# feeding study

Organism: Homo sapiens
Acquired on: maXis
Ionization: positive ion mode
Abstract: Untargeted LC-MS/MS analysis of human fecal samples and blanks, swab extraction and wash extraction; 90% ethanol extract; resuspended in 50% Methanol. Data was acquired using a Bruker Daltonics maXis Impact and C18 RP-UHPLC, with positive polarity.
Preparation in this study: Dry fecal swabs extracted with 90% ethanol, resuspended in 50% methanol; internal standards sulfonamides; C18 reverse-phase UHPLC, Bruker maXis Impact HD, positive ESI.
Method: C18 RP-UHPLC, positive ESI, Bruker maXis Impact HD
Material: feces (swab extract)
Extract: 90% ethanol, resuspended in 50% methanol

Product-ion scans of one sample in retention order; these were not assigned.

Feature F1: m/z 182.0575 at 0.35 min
mz=77.0396 int=9
mz=91.0544 int=100
mz=95.0497 int=42
mz=96.0492 int=10
mz=107.0494 int=20
mz=108.0446 int=5
mz=109.0761 int=5
mz=115.0548 int=6
mz=117.0690 int=7
mz=118.0654 int=9
mz=119.0495 int=60
mz=121.0755 int=5
mz=123.0433 int=56
mz=123.0904 int=8
mz=124.0415 int=7
mz=135.0911 int=8
mz=136.0757 int=67
mz=137.0758 int=7
mz=137.1040 int=5
mz=139.0859 int=6
mz=147.0478 int=7
mz=182.0576 int=32

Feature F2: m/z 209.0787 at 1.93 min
mz=91.0538 int=10
mz=92.0473 int=5
mz=107.0865 int=4
mz=110.0629 int=4
mz=116.0488 int=25
mz=134.0609 int=25
mz=144.0446 int=32
mz=145.0508 int=4
mz=148.0388 int=17
mz=148.0992 int=3
mz=151.1136 int=6
mz=162.0554 int=100
mz=163.0577 int=12
mz=174.9862 int=6

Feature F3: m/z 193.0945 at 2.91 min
mz=77.0362 int=5
mz=104.0481 int=6
mz=105.0715 int=5
mz=107.0497 int=44
mz=116.9656 int=6
mz=118.0653 int=7
mz=128.0495 int=76
mz=129.0532 int=8
mz=130.0613 int=8
mz=132.0443 int=15
mz=132.0677 int=24
mz=133.0725 int=19
mz=135.0435 int=55
mz=136.0463 int=6
mz=137.0613 int=6
mz=143.0856 int=5
mz=145.0709 int=5
mz=146.0601 int=99
mz=147.0632 int=9
mz=147.0926 int=100
mz=148.0994 int=22
mz=193.0954 int=27

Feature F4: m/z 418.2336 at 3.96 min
mz=86.0947 int=2
mz=120.0808 int=3
mz=143.1146 int=2
mz=157.1328 int=2
mz=166.0851 int=6
mz=170.0585 int=1
mz=175.0848 int=1
mz=180.1024 int=3
mz=193.0974 int=6
mz=194.1012 int=3
mz=207.1137 int=2
mz=211.0985 int=2
mz=215.1193 int=2
mz=259.1508 int=2
mz=273.1195 int=2
mz=275.1376 int=7
mz=276.1479 int=4
mz=293.1490 int=25
mz=294.1575 int=100
mz=295.1599 int=17
mz=301.1547 int=2
mz=418.2320 int=22

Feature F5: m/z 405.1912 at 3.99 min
mz=86.0966 int=22
mz=120.0815 int=11
mz=123.0793 int=10
mz=128.1057 int=40
mz=131.0502 int=10
mz=136.0759 int=28
mz=137.0620 int=11
mz=139.0764 int=12
mz=152.0473 int=10
mz=161.0591 int=13
mz=163.0756 int=9
mz=166.0863 int=9
mz=167.0703 int=100
mz=168.0737 int=16
mz=169.0839 int=9
mz=170.0590 int=10
mz=181.0878 int=10
mz=219.1005 int=9
mz=246.1229 int=10
mz=279.1348 int=19
mz=280.1444 int=29
mz=281.1461 int=9

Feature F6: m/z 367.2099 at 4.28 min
mz=95.0490 int=11
mz=95.0845 int=10
mz=97.0642 int=11
mz=119.0850 int=14
mz=123.0795 int=13
mz=124.0766 int=13
mz=131.0837 int=12
mz=137.0963 int=20
mz=139.0761 int=11
mz=145.1003 int=13
mz=148.1125 int=13
mz=166.0851 int=12
mz=173.0944 int=10
mz=237.1075 int=17
mz=251.1253 int=12
mz=267.1733 int=15
mz=283.0939 int=11
mz=285.1874 int=18
mz=331.1910 int=11
mz=349.2003 int=24
mz=365.1971 int=22
mz=367.2081 int=100

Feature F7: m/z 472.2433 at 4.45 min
mz=99.0442 int=1
mz=108.0429 int=2
mz=120.0794 int=1
mz=124.0749 int=4
mz=151.1106 int=1
mz=162.0911 int=1
mz=166.0848 int=2
mz=168.0651 int=6
mz=180.1015 int=100
mz=181.1043 int=13
mz=209.0760 int=2
mz=253.1441 int=2
mz=255.1149 int=1
mz=267.1177 int=1
mz=301.1539 int=2
mz=303.1693 int=16
mz=304.1714 int=4
mz=345.1455 int=5
mz=346.1381 int=2
mz=347.1598 int=23
mz=348.1617 int=5
mz=469.3075 int=2

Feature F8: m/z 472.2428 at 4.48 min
mz=97.0652 int=2
mz=123.0423 int=2
mz=123.0797 int=2
mz=124.0751 int=5
mz=133.1010 int=1
mz=163.0748 int=1
mz=166.0852 int=2
mz=168.0653 int=8
mz=180.1012 int=100
mz=181.1048 int=14
mz=209.0747 int=2
mz=271.1213 int=1
mz=303.1697 int=14
mz=304.1706 int=3
mz=345.1451 int=7
mz=346.1270 int=2
mz=346.1559 int=2
mz=347.1606 int=20
mz=348.1637 int=4
mz=353.2064 int=2
mz=469.2946 int=2
mz=470.2896 int=1

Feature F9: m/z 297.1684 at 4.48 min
mz=96.0801 int=23
mz=110.0592 int=45
mz=124.0750 int=100
mz=125.0820 int=50
mz=126.0909 int=11
mz=136.0750 int=41
mz=164.0701 int=40
mz=166.0849 int=9
mz=180.0999 int=14
mz=211.1227 int=61
mz=212.1302 int=21
mz=225.1378 int=24
mz=239.1551 int=13
mz=265.1355 int=11
mz=269.1269 int=23
mz=270.1356 int=22
mz=271.1420 int=17
mz=282.1344 int=10
mz=283.1442 int=26
mz=284.1481 int=10
mz=285.1600 int=87
mz=286.1622 int=14

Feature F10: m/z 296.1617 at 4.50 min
mz=96.0807 int=15
mz=110.0598 int=52
mz=124.0751 int=100
mz=125.0820 int=45
mz=126.0893 int=10
mz=136.0756 int=37
mz=164.0710 int=44
mz=180.1004 int=12
mz=211.1225 int=47
mz=212.1274 int=15
mz=224.1319 int=7
mz=225.1375 int=26
mz=226.1443 int=9
mz=239.1517 int=7
mz=269.1276 int=16
mz=270.1343 int=13
mz=271.1439 int=19
mz=272.1495 int=6
mz=283.1443 int=21
mz=284.1461 int=9
mz=285.1594 int=66
mz=286.1625 int=10

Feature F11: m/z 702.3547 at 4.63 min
mz=123.0412 int=8
mz=180.1011 int=54
mz=195.0993 int=7
mz=273.1229 int=9
mz=277.1178 int=43
mz=278.1185 int=8
mz=303.1692 int=35
mz=402.2038 int=10
mz=412.1935 int=8
mz=437.1723 int=30
mz=438.1742 int=9
mz=452.1931 int=31
mz=453.2000 int=16
mz=454.1986 int=84
mz=455.2046 int=42
mz=456.2101 int=7
mz=505.2356 int=9
mz=534.2698 int=19
mz=577.2757 int=100
mz=578.2809 int=68
mz=579.2810 int=20
mz=702.3522 int=100

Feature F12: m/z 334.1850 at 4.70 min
mz=93.0683 int=48
mz=95.0840 int=29
mz=97.0647 int=65
mz=101.0579 int=41
mz=109.0634 int=100
mz=111.0438 int=72
mz=113.0568 int=29
mz=115.0733 int=45
mz=119.0847 int=57
mz=120.0797 int=41
mz=121.0630 int=31
mz=121.1001 int=40
mz=123.0810 int=77
mz=125.0574 int=42
mz=131.0712 int=49
mz=135.1159 int=35
mz=137.0956 int=31
mz=149.0592 int=92
mz=163.1146 int=29
mz=175.1070 int=28
mz=204.0438 int=41
mz=261.1469 int=29
